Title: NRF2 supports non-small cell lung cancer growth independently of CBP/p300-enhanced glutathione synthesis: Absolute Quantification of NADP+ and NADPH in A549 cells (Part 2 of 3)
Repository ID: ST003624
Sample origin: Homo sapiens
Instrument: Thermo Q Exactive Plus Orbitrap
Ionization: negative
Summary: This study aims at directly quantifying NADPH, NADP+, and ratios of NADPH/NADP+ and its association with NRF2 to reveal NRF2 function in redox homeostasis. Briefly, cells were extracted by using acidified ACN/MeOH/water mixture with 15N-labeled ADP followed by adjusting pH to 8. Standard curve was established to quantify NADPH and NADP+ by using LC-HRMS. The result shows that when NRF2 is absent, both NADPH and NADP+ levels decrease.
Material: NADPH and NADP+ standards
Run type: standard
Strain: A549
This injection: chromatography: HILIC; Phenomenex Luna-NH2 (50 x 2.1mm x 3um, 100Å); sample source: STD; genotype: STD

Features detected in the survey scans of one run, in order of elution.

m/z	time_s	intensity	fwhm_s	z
132.982	591	4.5e5	5	-
99.007	591	2.6e5	7	-
172.966	591	7.0e4	10	-
141.012	592	2.9e5	3	-
76.970	592	3.3e5	3	-
68.996	593	1.1e5	6	-
141.012	595	2.9e5	8	-
216.980	595	3.0e4	7	-
141.004	595	3.9e4	10	-
99.007	595	2.2e5	2	-
73.030	596	4.2e5	3	-
172.951	597	7.4e4	14	-
175.043	597	9.7e5	6	-
132.982	597	4.2e5	2	-
76.970	597	3.1e5	7	-
141.030	597	3.5e4	2	-
217.027	597	2.9e4	2	-
76.970	598	2.4e5	2	-
155.947	598	1.5e6	5	-
156.944	598	1.0e6	4	-
94.981	599	1.1e6	3	-
73.030	599	4.2e5	2	-
143.021	599	3.1e5	4	-
217.026	600	2.7e4	2	-
61.021	600	5.9e4	3	-
155.947	601	1.6e6	3	-
132.982	602	4.4e5	2	-
76.970	602	2.8e5	3	-
141.028	602	4.8e4	6	-
216.980	602	3.9e4	6	-
94.981	602	1.1e6	2	-
73.030	602	4.1e5	4	-
172.950	602	6.9e4	4	-
172.966	603	6.6e4	9	-
172.969	604	2.8e4	4	-
173.962	604	3.2e4	14	-
94.981	605	1.1e6	3	-
141.013	605	2.9e5	3	-
155.002	605	3.8e5	18	-
76.970	606	2.8e5	2	-
61.988	606	9.1e5	1	-
217.026	606	2.9e4	9	-
73.030	607	4.1e5	3	-
216.982	607	4.3e4	10	-
299.013	607	2.7e4	3	-
61.988	608	9.6e5	3	-
172.969	608	2.7e4	2	-
155.947	608	1.6e6	4	-
156.944	608	1.1e6	5	-
132.982	608	4.4e5	3	-
76.970	608	3.0e5	1	-
96.978	608	3.3e4	39	-
94.981	608	1.1e6	5	-
143.021	608	3.1e5	2	-
216.972	608	2.7e4	3	-
175.043	609	1.0e6	5	-
76.970	609	2.6e5	2	-
132.982	609	4.6e5	6	1
141.012	609	3.1e5	15	-
172.951	609	7.4e4	10	-
141.005	609	4.6e4	3	-
76.970	610	2.7e5	1	-
60.020	610	4.2e4	2	-
216.981	610	3.6e4	5	-
141.012	611	3.1e5	6	-
73.030	611	4.2e5	5	-
143.021	611	3.2e5	8	-
76.970	611	3.1e5	2	-
61.988	611	9.5e5	3	-
202.030	611	2.7e4	4	-
94.981	612	1.1e6	2	-
156.944	614	1.1e6	4	-
94.981	614	1.1e6	4	-
175.043	614	1.0e6	7	-
76.970	614	3.2e5	4	-
141.012	614	3.2e5	7	-
172.950	614	7.3e4	5	-
614.986	614	4.6e4	32	-
172.966	615	6.0e4	5	-
73.030	616	4.3e5	4	-
155.002	616	3.8e5	30	-
143.021	616	3.0e5	4	-
173.962	616	3.4e4	23	-
299.013	616	3.2e4	5	-
94.981	618	1.1e6	2	-
172.966	618	6.2e4	7	-
155.947	619	1.5e6	4	-
156.944	619	9.4e5	5	-
76.970	619	3.2e5	2	-
202.029	619	3.3e4	4	-
141.012	620	3.2e5	11	-
76.970	620	3.1e5	1	-
172.951	620	7.0e4	8	-
94.981	620	1.1e6	3	-
141.012	620	3.0e5	11	-
243.033	620	5.8e4	2	3
155.947	621	1.6e6	2	-
156.944	621	1.0e6	4	-
132.982	621	4.4e5	2	-
96.978	622	2.9e4	5	-
216.980	623	2.8e4	3	-
61.988	623	1.1e6	11	-
94.981	623	1.0e6	2	-
175.043	623	9.4e5	4	-
73.030	623	4.2e5	7	-
143.021	623	3.1e5	5	-
76.970	623	3.1e5	5	-
155.947	623	1.5e6	2	-
132.982	623	4.4e5	2	-
154.942	623	1.1e5	6	-
216.983	624	4.1e4	16	-
172.966	624	6.1e4	10	-
156.944	626	9.7e5	2	-
175.043	626	8.8e5	3	-
132.982	626	4.2e5	3	-
141.002	626	3.1e4	6	-
156.944	627	8.7e5	2	-
76.970	628	2.8e5	2	-
175.043	629	9.7e5	4	-
61.988	629	9.6e5	6	-
132.982	629	4.4e5	4	-
60.020	629	5.8e4	5	-
141.012	630	3.0e5	7	-
76.970	630	2.9e5	4	-
172.950	630	7.6e4	9	-
94.981	631	1.1e6	5	-
99.007	631	2.1e5	3	-
156.944	631	9.8e5	3	-
132.982	631	4.4e5	3	-
73.030	631	4.2e5	6	-
217.026	631	3.3e4	13	-
155.947	632	1.5e6	6	-
175.043	632	1.0e6	6	-
61.988	632	1.0e6	8	-
68.996	632	1.2e5	44	-
172.965	632	6.1e4	6	-
73.030	633	3.8e5	2	-
172.952	633	5.6e4	3	-
155.947	634	1.5e6	3	-
94.981	634	1.1e6	2	-
141.012	634	2.9e5	9	-
132.982	635	4.5e5	6	-
73.030	635	4.1e5	1	-
216.982	636	4.4e4	9	-
142.020	636	1.6e6	2	-
173.962	636	2.9e4	9	-
94.981	637	1.1e6	5	-
73.030	637	4.2e5	2	-
60.020	637	3.9e4	4	-
155.947	637	1.5e6	4	-
76.970	637	3.0e5	8	-
175.043	638	9.7e5	6	-
172.950	638	7.6e4	11	-
172.965	638	7.1e4	8	-
217.023	638	3.8e4	18	-
250.361	638	3.0e4	2	-
154.957	638	3.6e4	5	-
141.030	638	3.2e4	6	-
141.001	638	2.9e4	8	-
73.030	638	3.8e5	2	-
156.944	639	1.0e6	3	-
61.988	639	9.5e5	4	-
243.033	639	5.8e4	4	3
89.025	639	1.5e5	5	-
172.966	639	6.0e4	4	-
73.030	640	3.8e5	1	-
154.942	641	1.2e5	16	-
94.981	641	1.1e6	3	-
76.970	641	3.0e5	5	-
216.983	642	3.9e4	9	-
155.947	642	1.4e6	2	-
132.982	642	4.5e5	3	-
73.030	642	4.1e5	2	-
141.012	642	3.2e5	13	-
156.944	642	9.2e5	3	-
172.951	643	7.6e4	11	-
173.962	643	4.0e4	2	-
141.013	643	3.2e5	9	-
155.947	644	1.5e6	3	-
156.944	644	9.5e5	3	-
175.043	644	9.4e5	4	-
73.030	645	4.1e5	1	-
217.027	645	3.1e4	10	-
299.013	645	2.8e4	4	-
172.966	645	6.3e4	6	-
173.961	645	3.1e4	2	-
61.988	646	9.3e5	4	-
76.970	646	3.0e5	1	-
94.981	646	1.0e6	3	-
155.947	647	1.4e6	2	-
73.030	647	4.0e5	3	-
141.035	647	3.1e4	3	-
89.025	647	1.4e5	8	-
61.988	648	9.6e5	2	-
76.970	648	3.1e5	1	-
132.982	648	4.6e5	2	-
155.947	648	1.5e6	5	-
175.043	649	1.0e6	5	-
172.965	649	6.3e4	7	-
73.030	649	4.1e5	8	-
76.970	650	2.6e5	3	-
141.012	651	3.3e5	9	-
132.982	651	4.3e5	3	-
76.970	653	2.8e5	5	-
94.981	653	1.1e6	2	-
132.982	653	4.6e5	6	-
154.941	653	1.2e5	8	-
243.368	653	2.6e4	8	-
89.025	653	1.5e5	14	-
154.956	653	6.6e4	11	-
202.030	654	2.7e4	5	-
156.944	654	1.0e6	1	-
175.043	655	9.2e5	2	-
141.012	655	2.8e5	11	-
94.981	655	1.0e6	3	-
216.983	655	4.0e4	6	-
96.978	655	3.0e4	15	-
143.021	656	2.9e5	3	-
154.941	656	1.2e5	6	-
76.970	656	2.8e5	4	-
116.929	657	2.3e5	64	-
175.043	657	1.0e6	2	-
172.950	657	7.1e4	11	-
216.986	657	6.1e4	43	-
172.966	657	6.0e4	4	-
376.997	657	3.4e4	10	-
94.981	659	1.2e6	7	-
61.988	659	1.0e6	11	-
73.030	659	4.2e5	5	-
76.970	659	3.2e5	3	-
231.019	659	2.7e4	35	-
172.965	659	6.4e4	8	-
141.030	659	3.2e4	8	-
243.033	660	4.1e4	10	3
175.043	660	9.7e5	3	-
156.944	661	1.1e6	2	-
254.949	661	2.9e4	11	-
61.988	662	1.1e6	2	-
132.982	662	4.4e5	13	-
155.002	662	4.0e5	11	-
143.021	662	3.2e5	7	-
154.942	663	1.2e5	12	-
216.972	663	2.8e4	7	-
99.007	664	2.3e5	9	-
173.962	664	3.3e4	9	-
76.970	664	3.3e5	1	-
141.029	665	3.5e4	17	-
172.969	665	2.7e4	2	-
175.043	665	1.1e6	4	-
94.981	666	1.1e6	2	-
121.030	666	1.5e5	5	-
156.944	667	1.0e6	1	-
156.057	667	4.0e5	142	-
116.929	667	3.7e5	8	-
143.021	667	3.3e5	4	-
61.021	667	6.9e4	4	-
61.988	667	1.2e6	1	-
175.043	668	1.2e6	2	-
73.030	668	4.7e5	7	-
99.007	668	2.4e5	2	-
141.012	668	3.5e5	13	-
76.970	668	3.6e5	2	-
172.951	668	7.9e4	17	-
156.944	669	1.1e6	2	-
299.014	669	2.7e4	4	-
172.966	670	7.1e4	6	-
410.083	670	8.3e4	32	2
216.983	670	4.0e4	15	-
175.043	670	1.3e6	3	-
76.970	670	3.8e5	1	-
156.057	671	6.2e5	4	-
172.081	671	4.6e4	8	-
143.071	671	2.7e4	11	-
68.996	671	1.4e5	31	-
73.030	672	4.7e5	2	-
99.007	672	3.2e5	7	-
217.027	672	2.8e4	7	-
155.002	672	4.3e5	19	-
73.030	673	4.9e5	3	-
76.970	673	3.9e5	3	-
99.007	673	2.8e5	2	-
172.081	673	6.7e4	4	-
156.057	673	9.2e5	2	-
143.021	674	3.8e5	5	-
155.947	674	1.5e6	4	-
132.982	674	4.2e5	5	-
172.947	674	2.9e4	2	-
94.981	675	1.2e6	10	-
172.081	675	9.2e4	5	-
216.983	675	3.5e4	3	-
73.030	675	4.8e5	2	-
154.956	676	8.9e4	5	-
172.966	676	7.0e4	4	-
73.030	677	4.6e5	2	-
526.967	677	2.7e4	6	-
141.013	678	3.7e5	8	-
172.950	678	6.8e4	3	-
141.005	678	4.8e4	3	-
61.989	678	1.6e6	2	-
94.981	678	1.3e6	5	-
99.007	678	3.1e5	7	-
216.979	678	3.2e4	6	-
156.057	679	1.5e6	6	-
76.970	679	3.7e5	6	-
132.982	679	3.7e5	5	-
216.983	679	3.8e4	9	-
140.999	680	3.6e4	3	-
172.081	680	1.2e5	8	-
155.952	680	3.0e4	7	-
213.186	681	2.7e4	2	-
60.020	682	4.9e4	5	-
539.278	682	1.5e5	14	-
193.014	682	2.8e4	13	-
78.967	682	2.7e4	17	-
76.970	683	4.2e5	3	-
172.081	683	1.3e5	5	-
119.017	683	4.4e4	16	-
94.981	683	1.3e6	2	-
156.944	683	1.1e6	3	-
599.300	683	2.3e5	15	1
73.030	684	5.5e5	7	-
99.007	684	3.5e5	3	-
141.012	684	4.0e5	4	-
540.282	685	5.3e4	12	-
76.970	686	4.0e5	3	-
94.981	686	1.3e6	5	-
99.007	686	3.7e5	3	-
132.982	686	3.6e5	4	-
73.030	687	5.3e5	3	-
156.944	687	1.1e6	6	-
76.970	688	4.1e5	3	-
99.007	689	3.8e5	2	-
61.021	689	7.5e4	2	-
73.030	689	5.5e5	3	-
65.015	689	1.9e5	8	-
